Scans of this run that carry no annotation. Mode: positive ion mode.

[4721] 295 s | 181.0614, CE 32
124.0508, 100
135.0548, 8
142.0616, 12

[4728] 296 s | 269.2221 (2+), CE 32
81.0700, 91
84.0807, 29
99.0806, 66
112.1122, 61
202.6665, 25
209.0788, 40
210.0823, 100
260.7103, 32
269.2221, 74
421.3505, 24

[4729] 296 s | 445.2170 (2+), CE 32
72.0809, 21
84.0445, 100
84.0808, 29
86.0965, 48
88.0392, 14
101.0705, 17
110.0714, 80
129.1027, 39
130.0496, 31
201.1241, 67

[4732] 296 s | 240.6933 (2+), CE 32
58.0655, 13
165.1342, 11
167.1302, 13
174.1384, 11
214.1693, 45
214.6713, 11
222.6828, 21
223.1749, 100
223.6763, 24
231.6885, 29

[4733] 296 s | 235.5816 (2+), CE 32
86.0966, 9
178.0684, 14
187.0728, 52
190.1226, 100
190.5654, 12
199.0740, 31
199.5709, 15
213.0709, 9
227.0704, 11
235.5812, 56

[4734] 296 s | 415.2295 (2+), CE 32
70.0652, 100
72.0809, 70
84.0445, 43
86.0966, 56
110.0715, 50
129.1020, 46
187.1444, 41
201.1240, 39
393.2169, 57
415.2314, 39

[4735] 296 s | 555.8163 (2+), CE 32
84.0443, 56
86.0965, 37
110.0714, 94
130.0506, 41
147.0764, 33
156.0764, 23
186.1236, 57
201.1234, 100
214.1194, 26
897.4398, 25

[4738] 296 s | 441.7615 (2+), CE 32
84.0810, 44
86.0963, 39
110.0713, 90
129.1022, 54
141.0648, 20
147.1128, 19
158.0927, 46
186.0870, 30
433.2540, 37
441.7607, 100

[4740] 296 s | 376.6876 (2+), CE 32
56.0502, 23
84.0448, 39
102.0547, 100
107.0496, 23
130.0499, 28
136.0746, 100
147.0772, 19
159.0770, 26
265.1216, 33
270.1081, 28

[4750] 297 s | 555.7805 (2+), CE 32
84.0444, 58
86.0966, 40
110.0715, 81
129.1026, 21
130.0500, 39
147.0767, 28
186.1229, 39
201.1236, 100
229.1179, 20
555.7857, 37

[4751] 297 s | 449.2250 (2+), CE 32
72.0809, 41
84.0445, 12
84.0807, 17
110.0715, 37
129.1025, 11
156.0768, 30
201.1239, 13
335.1693, 7
449.2244, 100
525.9305, 7

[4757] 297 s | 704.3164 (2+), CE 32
101.0709, 13
102.0550, 28
129.1023, 22
130.0501, 17
193.0816, 15
216.0988, 16
259.0927, 30
355.1622, 18
639.7866, 12
704.3160, 100

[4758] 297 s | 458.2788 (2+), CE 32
70.0652, 21
72.0810, 30
84.0808, 87
86.0965, 100
110.0715, 37
129.1026, 77
136.0758, 26
204.1367, 25
458.2811, 91
670.3339, 21

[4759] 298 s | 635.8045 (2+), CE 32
110.0715, 53
141.1027, 12
169.0982, 11
186.1239, 63
214.1186, 24
583.2878, 12
626.8016, 17
627.2999, 17
635.8058, 100
843.4050, 12

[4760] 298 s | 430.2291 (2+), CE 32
72.0809, 100
112.0870, 5
171.1493, 69
183.1129, 7
199.1442, 23
201.1236, 11
532.2736, 17
661.3161, 39
662.3164, 9
760.3841, 7

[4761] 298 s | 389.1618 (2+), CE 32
72.0806, 45
84.0442, 100
106.0495, 55
110.0713, 83
129.0654, 52
129.1018, 34
130.0658, 39
150.0594, 70
159.0914, 74
240.0988, 80

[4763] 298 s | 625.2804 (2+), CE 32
110.0713, 65
129.1029, 44
130.0481, 33
147.0763, 47
234.1086, 37
610.9540, 100
611.2828, 57
752.0400, 34
752.3737, 46
752.7064, 38

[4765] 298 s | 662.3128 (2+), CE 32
102.0550, 13
129.1022, 22
130.0501, 41
136.0758, 98
147.0764, 65
217.0816, 18
221.0925, 25
234.1082, 74
662.3160, 100
1090.5197, 23

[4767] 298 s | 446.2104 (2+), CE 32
72.0805, 30
84.0447, 43
84.0807, 49
86.0963, 61
88.0394, 24
110.0713, 67
129.1023, 89
201.1235, 100
440.2043, 26
555.3013, 25

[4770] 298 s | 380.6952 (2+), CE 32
72.0808, 100
110.0720, 20
129.1028, 41
201.1248, 25
305.0425, 18
313.0491, 19
331.0615, 29
349.0735, 52
363.0771, 16
367.0844, 18

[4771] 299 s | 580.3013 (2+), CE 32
84.0447, 40
84.0810, 41
86.0966, 26
100.0758, 21
110.0714, 100
129.1035, 51
171.1507, 21
203.1033, 28
231.0987, 25
588.3017, 26

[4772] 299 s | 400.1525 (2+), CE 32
72.0809, 68
110.0718, 100
127.0874, 18
186.1234, 37
368.0616, 65
369.0574, 47
386.0737, 41
387.0665, 16
388.5128, 15
492.7415, 35

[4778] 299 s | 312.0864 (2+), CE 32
136.0759, 75
165.0545, 28
182.0814, 65
247.1070, 60
248.1264, 38
276.1241, 48
293.1123, 62
294.1330, 100
331.0603, 54
349.0715, 62

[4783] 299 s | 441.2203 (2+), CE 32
72.0808, 13
84.0442, 12
84.0808, 12
86.0965, 35
110.0713, 37
129.1022, 18
201.1240, 37
441.2190, 100
511.6261, 11
511.9625, 14

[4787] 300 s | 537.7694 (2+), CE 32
84.0442, 30
84.0804, 69
86.0960, 35
98.0964, 32
110.0716, 100
112.1123, 88
129.1383, 68
409.3077, 55
519.4255, 30
528.7653, 39

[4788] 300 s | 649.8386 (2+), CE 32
101.0710, 29
102.0545, 23
110.0717, 100
129.1030, 43
136.0764, 32
185.1658, 59
754.8529, 49
755.1059, 31
755.3555, 24
755.6110, 25

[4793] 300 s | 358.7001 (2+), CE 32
72.0809, 100
171.1490, 57
187.1086, 9
199.1444, 13
274.1856, 12
287.1345, 10
403.2302, 35
518.2574, 39
519.2645, 9
617.3238, 9

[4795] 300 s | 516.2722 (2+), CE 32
72.0807, 27
84.0809, 29
110.0717, 30
129.1024, 58
159.1127, 100
187.1443, 50
203.1019, 53
231.0973, 60
555.5870, 91
832.8780, 33

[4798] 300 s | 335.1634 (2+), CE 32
70.0653, 30
72.0444, 18
74.0603, 40
110.0715, 100
118.0498, 32
187.1068, 76
205.0820, 36
251.1496, 51
324.1671, 24
437.2485, 17

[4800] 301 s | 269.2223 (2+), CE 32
58.0653, 28
81.0700, 84
84.0806, 51
99.0808, 65
112.1121, 67
129.1382, 28
182.0822, 57
251.7050, 30
260.7118, 40
269.2201, 100

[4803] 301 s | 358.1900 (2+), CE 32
55.0545, 9
72.0809, 100
171.1492, 52
187.1079, 10
199.1440, 14
274.1849, 16
287.1362, 9
358.1862, 8
403.2305, 35
518.2579, 40

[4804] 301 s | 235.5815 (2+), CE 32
86.0967, 16
178.0685, 32
187.0731, 100
189.0192, 24
190.1244, 88
207.0291, 54
220.9057, 16
220.9836, 18
221.9809, 21
235.5831, 37

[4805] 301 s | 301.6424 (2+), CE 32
72.0804, 32
86.0965, 61
136.0606, 18
137.0645, 21
138.0527, 16
158.1177, 45
167.0561, 32
185.1647, 100
213.1588, 54
283.0497, 47

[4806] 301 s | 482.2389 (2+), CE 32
70.0651, 13
72.0806, 9
84.0444, 27
84.0809, 26
86.0962, 29
110.0714, 100
129.1025, 18
477.2281, 10
477.7314, 9
482.2418, 14

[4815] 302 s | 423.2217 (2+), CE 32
72.0809, 100
171.1493, 63
187.1080, 11
199.1442, 19
239.1506, 6
416.1766, 4
532.2728, 22
647.3002, 36
648.3035, 8
746.3729, 5

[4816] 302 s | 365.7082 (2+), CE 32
70.0652, 8
72.0808, 100
171.1492, 53
199.1442, 15
201.1239, 9
287.1344, 8
403.2300, 19
532.2730, 37
533.2741, 8
631.3420, 10

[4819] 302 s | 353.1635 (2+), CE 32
56.0498, 26
74.0601, 99
84.0445, 50
90.0551, 43
110.0715, 100
209.1404, 23
237.1288, 36
301.1295, 68
353.1626, 27
402.1770, 25

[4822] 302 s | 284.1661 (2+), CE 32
85.0289, 65
86.0964, 100
110.0719, 45
152.0325, 66
153.0365, 48
155.0888, 45
156.0777, 94
266.1222, 49
286.0117, 55
302.0599, 34

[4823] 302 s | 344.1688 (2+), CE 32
70.0654, 34
84.0444, 60
98.0965, 85
102.0551, 58
110.0593, 46
128.0706, 34
209.1287, 70
227.1390, 75
344.1670, 75
433.2037, 100

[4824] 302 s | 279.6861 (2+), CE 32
120.0802, 6
149.0233, 22
152.0705, 10
163.1110, 6
183.1497, 6
206.1522, 25
219.1391, 12
243.1395, 6
261.1494, 13
279.6860, 100

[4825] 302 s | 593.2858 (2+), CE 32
110.0714, 72
127.0867, 18
141.1023, 23
169.0972, 21
186.1238, 100
187.1302, 19
214.1185, 32
583.7857, 15
593.2875, 48
971.4644, 17

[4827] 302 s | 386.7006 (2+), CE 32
70.0652, 9
86.0965, 8
128.0707, 9
222.6565, 9
230.6349, 8
287.1787, 13
308.1638, 40
308.6654, 9
364.7060, 100
365.2071, 28

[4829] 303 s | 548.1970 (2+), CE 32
84.0444, 21
84.0809, 21
86.0961, 17
110.0715, 100
129.1024, 23
136.0758, 20
156.0777, 17
186.1234, 25
237.1248, 13
428.1584, 13

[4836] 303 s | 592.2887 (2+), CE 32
110.0714, 43
127.0867, 11
141.1023, 16
169.0970, 15
186.1238, 69
214.1185, 23
592.2899, 100
756.3650, 14
871.3912, 10
970.4651, 16

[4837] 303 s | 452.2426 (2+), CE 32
74.0601, 38
84.0445, 26
129.1024, 54
140.0709, 34
168.0656, 26
203.1027, 100
231.0976, 80
261.1563, 25
332.1935, 35
673.3885, 49

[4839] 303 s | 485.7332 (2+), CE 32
72.0808, 36
110.0714, 77
312.1663, 12
369.6792, 16
378.6853, 44
379.1865, 12
419.2145, 19
433.2119, 12
476.7278, 15
485.7331, 100

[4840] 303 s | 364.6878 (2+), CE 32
70.0653, 100
87.0554, 15
88.0393, 11
112.0870, 6
229.1546, 21
308.1636, 8
386.1779, 9
483.1945, 10
500.2206, 28
501.2183, 7

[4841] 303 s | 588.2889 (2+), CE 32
84.0444, 2
126.0550, 2
129.0660, 2
171.0761, 3
175.1194, 2
222.6560, 4
287.1769, 3
531.7447, 19
532.2444, 8
588.2874, 100

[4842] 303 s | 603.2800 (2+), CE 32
110.0714, 12
186.1239, 10
450.1955, 5
482.2294, 4
536.7629, 4
550.7595, 8
551.2599, 4
594.2781, 4
594.7698, 6
603.2811, 100

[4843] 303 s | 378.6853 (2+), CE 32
72.0809, 29
110.0714, 100
239.1503, 17
312.1668, 46
312.6682, 12
326.1635, 22
335.1676, 13
369.6800, 29
378.6848, 98
514.2645, 14

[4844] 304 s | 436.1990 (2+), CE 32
110.0714, 83
187.1079, 16
369.6800, 31
370.1795, 11
378.6860, 16
383.6766, 18
392.6825, 9
427.1938, 19
436.1985, 100
629.2918, 10

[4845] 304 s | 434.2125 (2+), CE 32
72.0808, 38
110.0715, 44
156.0765, 14
187.1067, 7
201.1231, 7
239.1501, 8
419.7157, 7
434.2124, 100
532.2700, 10
845.4327, 9

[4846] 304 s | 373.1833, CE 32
72.0805, 3
84.0441, 1
84.0801, 2
110.0712, 3
116.0699, 1
199.0572, 1
215.9068, 1
307.1629, 1
355.1800, 3
373.1835, 100

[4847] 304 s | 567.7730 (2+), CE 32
110.0714, 70
186.1257, 16
340.1573, 30
361.1685, 29
499.2179, 33
530.7756, 20
545.7786, 100
546.2802, 41
558.7510, 30
559.2371, 27

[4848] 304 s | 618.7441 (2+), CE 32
110.0715, 99
186.1235, 100
214.1180, 33
552.7261, 25
566.2271, 32
566.7274, 36
587.7482, 54
588.2476, 30
609.7457, 34
610.2410, 64

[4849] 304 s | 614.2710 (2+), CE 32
110.0715, 94
129.1018, 62
186.1243, 100
332.1472, 66
450.1983, 49
561.7452, 46
596.2354, 36
605.2654, 71
605.7654, 92
606.2690, 35

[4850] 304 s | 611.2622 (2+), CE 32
86.0965, 26
110.0714, 35
129.1024, 16
340.1540, 11
572.9512, 22
573.2761, 23
573.5970, 10
602.2570, 14
602.7557, 15
611.2651, 100

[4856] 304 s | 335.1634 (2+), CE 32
72.0809, 35
110.0714, 100
156.0769, 60
239.1504, 24
241.1297, 8
256.1766, 8
312.1664, 21
357.2253, 7
486.2675, 13
514.2620, 14

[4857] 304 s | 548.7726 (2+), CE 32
110.0715, 27
141.1022, 21
156.0769, 35
169.0972, 20
186.1238, 100
214.1185, 37
548.7729, 90
669.3313, 25
784.3605, 20
883.4283, 27

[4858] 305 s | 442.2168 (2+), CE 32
72.0808, 75
110.0713, 69
156.0768, 57
187.1077, 13
239.1508, 11
335.1689, 77
335.6706, 20
442.2166, 100
486.2667, 8
514.2609, 8

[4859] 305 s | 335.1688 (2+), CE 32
72.0808, 22
110.0713, 71
156.0769, 41
239.1507, 16
256.1771, 6
312.1662, 13
335.1694, 100
385.2191, 6
486.2668, 11
514.2633, 11

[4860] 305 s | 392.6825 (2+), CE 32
72.0808, 13
110.0713, 84
112.0870, 7
156.0768, 53
187.1077, 23
239.1509, 6
335.1689, 34
335.6704, 9
369.6800, 7
392.6823, 100

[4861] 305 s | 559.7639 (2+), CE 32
110.0714, 9
156.0768, 4
186.1238, 10
214.1180, 4
426.7117, 4
450.1960, 5
491.2341, 38
491.7356, 14
551.2528, 4
559.7640, 100

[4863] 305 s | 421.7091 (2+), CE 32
70.0652, 100
84.0445, 29
87.0553, 25
129.0659, 36
136.0758, 28
165.0546, 18
182.0813, 49
229.1541, 33
240.0980, 38
614.2753, 19

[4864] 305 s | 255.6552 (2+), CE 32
84.0445, 27
86.0965, 46
110.0714, 59
156.0769, 100
196.1445, 17
197.1281, 37
224.1395, 13
246.6503, 45
247.1479, 14
269.1606, 28

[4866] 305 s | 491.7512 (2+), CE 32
72.0808, 89
110.0714, 33
156.0769, 39
171.1492, 45
199.1441, 12
335.1692, 15
442.2166, 10
491.7514, 100
669.3305, 12
784.3580, 23

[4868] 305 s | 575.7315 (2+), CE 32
110.0714, 61
112.0870, 20
156.0769, 35
186.1238, 81
214.1185, 31
523.7236, 34
524.2181, 20
553.2315, 34
553.7319, 20
575.7324, 100

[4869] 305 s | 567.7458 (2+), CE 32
110.0714, 22
156.0769, 8
186.1240, 9
331.6449, 7
340.1577, 18
361.1687, 16
499.2171, 15
558.7428, 10
559.2374, 14
567.7464, 100

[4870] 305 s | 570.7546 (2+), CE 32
110.0713, 18
178.0592, 9
201.1232, 9
433.2047, 6
450.1958, 9
502.2249, 23
502.7276, 9
561.7470, 9
562.2432, 10
570.7551, 100

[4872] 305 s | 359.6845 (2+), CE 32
72.0809, 99
84.0443, 25
110.0714, 100
148.0605, 25
152.0708, 29
156.0770, 62
331.4978, 26
335.1692, 87
354.8333, 54
392.6830, 64

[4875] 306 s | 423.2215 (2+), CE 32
70.0652, 100
71.0688, 20
72.0810, 18
86.0965, 10
87.0553, 24
88.0396, 12
229.1550, 20
230.1582, 15
423.2247, 18
616.2808, 15

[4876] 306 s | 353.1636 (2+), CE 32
74.0593, 55
84.0431, 44
104.6809, 39
110.0705, 54
144.5677, 42
301.1245, 46
353.1649, 100

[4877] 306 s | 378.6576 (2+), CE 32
72.0808, 46
87.0553, 17
100.0755, 16
110.0714, 100
156.0768, 29
186.1244, 28
340.1566, 20
361.1675, 16
373.1627, 22
378.6609, 18

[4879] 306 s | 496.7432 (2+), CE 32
70.0652, 25
72.0809, 91
86.0966, 19
100.0757, 72
110.0715, 100
156.0771, 46
447.2075, 23
496.7434, 59
794.3381, 14
893.4078, 28

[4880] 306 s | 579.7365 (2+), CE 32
84.0443, 29
87.0553, 31
110.0716, 100
129.1022, 63
147.0776, 27
186.1247, 46
543.7107, 34
552.7211, 43
557.7750, 34
571.2956, 87

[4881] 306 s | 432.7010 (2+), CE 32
70.0653, 10
72.0808, 13
110.0713, 26
187.0715, 8
201.1237, 23
204.0986, 15
326.1682, 7
376.1587, 14
419.2157, 8
432.7001, 100

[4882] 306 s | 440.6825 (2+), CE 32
70.0653, 15
84.0446, 21
87.0555, 20
110.0717, 31
254.1243, 14
364.1153, 14
384.1409, 16
431.6771, 28
432.1744, 23
440.6829, 100

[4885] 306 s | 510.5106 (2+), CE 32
84.0445, 29
84.0810, 40
86.0964, 32
110.0713, 100
129.1024, 36
156.0774, 21
166.0613, 13
251.1498, 19
279.1329, 14
510.5114, 12

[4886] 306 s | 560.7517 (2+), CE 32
110.0717, 42
156.0750, 16
186.1244, 30
214.1181, 12
427.2121, 11
450.1976, 11
491.2395, 19
491.7341, 100
492.2362, 35
551.7448, 20

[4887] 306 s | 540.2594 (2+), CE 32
84.0442, 19
84.0808, 21
86.0966, 29
88.0397, 18
110.0717, 100
129.1029, 25
136.0755, 18
156.0761, 33
496.7491, 24
540.2628, 52

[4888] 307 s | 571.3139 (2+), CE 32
84.0447, 22
86.0965, 16
110.0713, 100
136.0753, 31
178.0579, 18
201.1247, 16
237.1266, 18
502.2262, 44
502.7299, 19
561.7469, 16

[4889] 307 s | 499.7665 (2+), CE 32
70.0653, 49
84.0446, 47
84.0807, 47
86.0965, 100
110.0716, 74
116.0707, 97
129.1022, 61
499.7606, 31
516.2994, 33
643.2739, 41

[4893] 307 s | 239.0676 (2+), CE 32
89.0597, 17
131.1187, 9
203.0816, 9
209.0658, 11
213.1607, 9
222.1670, 11
224.9660, 20
225.0466, 100
227.0225, 27
241.0382, 39

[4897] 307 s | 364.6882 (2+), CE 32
70.0651, 100
72.0799, 16
87.0553, 21
88.0396, 18
129.1024, 21
136.0766, 60
173.1288, 36
229.1551, 22
336.9283, 22
500.2231, 31

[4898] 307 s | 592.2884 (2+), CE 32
84.0444, 36
84.0811, 39
86.0965, 27
101.0706, 13
110.0714, 100
129.1026, 33
156.0767, 18
186.1237, 24
524.7455, 23
592.2883, 56

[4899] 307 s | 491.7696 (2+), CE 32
70.0653, 17
84.0809, 20
86.0965, 15
116.0707, 100
129.1024, 43
240.1341, 11
420.2400, 16
434.2381, 11
491.7692, 42
867.4672, 17

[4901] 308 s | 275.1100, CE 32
217.1048, 5
275.1101, 100

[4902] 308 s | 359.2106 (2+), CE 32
72.0811, 94
74.0599, 66
84.0444, 96
84.0803, 65
86.0966, 75
120.0807, 42
129.1022, 100
147.0764, 91
272.1751, 36
313.0593, 46

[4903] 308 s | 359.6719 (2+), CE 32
72.0809, 92
74.0603, 59
84.0443, 100
84.0808, 52
86.0969, 74
110.0716, 49
120.0806, 56
129.1024, 73
147.0770, 83
313.0580, 58

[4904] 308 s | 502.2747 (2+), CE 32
70.0652, 44
72.0808, 48
84.0448, 28
84.0809, 42
86.0964, 82
110.0715, 41
116.0707, 100
129.1022, 68
431.2306, 44
445.2329, 48

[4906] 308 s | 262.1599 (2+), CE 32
84.0807, 74
84.9591, 37
113.0599, 36
116.0551, 39
173.0803, 54
174.9007, 48
192.9103, 29
248.8994, 100
248.9593, 32
302.7719, 47

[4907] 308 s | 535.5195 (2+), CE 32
84.0444, 59
84.0807, 26
86.0965, 100
101.0709, 28
102.0551, 33
110.0715, 53
129.1023, 32
136.0753, 27
147.0764, 25
185.1652, 55

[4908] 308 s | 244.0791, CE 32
85.0285, 7
86.0965, 4
113.9477, 4
140.8400, 4
181.9162, 7
185.9102, 9
200.2315, 4
226.0696, 7
229.9315, 11
244.0772, 100

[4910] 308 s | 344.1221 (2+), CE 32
72.0807, 25
88.0393, 86
110.0715, 99
118.0864, 24
130.0655, 100
159.0920, 64
188.0707, 54
253.0925, 52
305.5979, 25
321.1180, 44

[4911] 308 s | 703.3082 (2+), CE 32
101.0711, 39
110.0716, 71
129.1024, 70
185.0921, 100
193.0821, 48
213.0864, 54
216.0994, 36
229.0819, 22
484.2027, 22
954.4258, 22

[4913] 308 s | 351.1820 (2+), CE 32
84.0443, 9
84.0819, 8
86.0960, 12
112.0865, 12
166.1136, 8
218.8685, 8
294.6394, 58
295.1461, 18
336.9343, 15
351.1824, 100

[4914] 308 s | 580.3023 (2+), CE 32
84.0445, 100
84.0812, 32
86.0963, 69
110.0717, 95
126.0550, 53
129.1023, 34
138.0549, 53
144.0657, 53
186.0770, 36
201.1228, 76

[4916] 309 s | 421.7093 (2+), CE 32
70.0652, 100
84.0446, 13
84.0812, 14
86.0966, 14
87.0555, 23
88.0395, 18
110.0708, 28
213.1234, 25
229.1540, 33
614.2810, 23

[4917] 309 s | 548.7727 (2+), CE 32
84.0446, 18
84.0809, 14
86.0965, 24
110.0715, 100
129.1024, 16
136.0756, 23
186.1242, 18
201.1239, 26
237.1261, 17
548.7743, 19

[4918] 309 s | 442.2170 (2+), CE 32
72.0808, 55
84.0444, 12
84.0807, 15
86.0966, 16
110.0711, 73
156.0774, 48
201.1239, 10
335.1683, 52
335.6695, 11
442.2155, 100

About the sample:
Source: Homo sapiens
Acquired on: Thermo Q Exactive HF-X Orbitrap
Material: seminal plasma
Birth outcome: Not-live birth
Clinical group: normal semen quality
Run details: chromatography: Reversed phase; Acquity UPLC HSS T3 C18 (100 x 2.1mm, 1.8um); seminal quality: NSQ
Title: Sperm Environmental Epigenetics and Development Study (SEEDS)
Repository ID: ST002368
